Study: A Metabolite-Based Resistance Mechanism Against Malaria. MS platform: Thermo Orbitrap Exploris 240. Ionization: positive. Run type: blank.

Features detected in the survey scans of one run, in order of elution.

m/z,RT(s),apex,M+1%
799.3159,967,4.1e4,-
800.0481,967,3.2e4,-
846.7185,967,2.0e4,-
323.8845,967,1.8e4,-
799.4743,968,5.9e4,-
757.1998,968,3.6e4,-
893.2331,968,2.5e4,-
400.3050,968,1.7e4,-
98.0597,968,1.3e4,-
857.3676,969,4.9e4,-
841.7225,969,3.9e4,-
759.5008,969,2.1e4,-
844.6076,969,2.1e4,-
139.0494,969,1.4e4,-
540.4455,969,1.3e4,-
799.2621,970,5.9e4,-
158.9609,970,1.5e4,-
757.3004,971,4.1e4,-
757.2502,972,4.1e4,-
173.1362,972,1.6e4,-
841.6110,973,5.1e4,-
796.1560,973,2.9e4,-
843.8326,973,2.2e4,-
146.0808,973,1.8e4,-
332.9155,973,1.4e4,-
797.8959,973,1.1e4,-
843.6106,974,5.0e4,-
797.3697,975,3.3e4,-
799.4743,975,3.2e4,-
779.8817,975,2.6e4,-
844.7192,975,2.1e4,-
759.2210,975,1.5e4,-
797.2638,976,5.8e4,-
843.4418,976,4.7e4,-
799.2106,976,4.5e4,-
237.9542,976,1.3e4,-
387.8350,976,1.2e4,-
841.0542,977,3.9e4,-
779.3344,977,2.6e4,-
799.9439,977,2.4e4,-
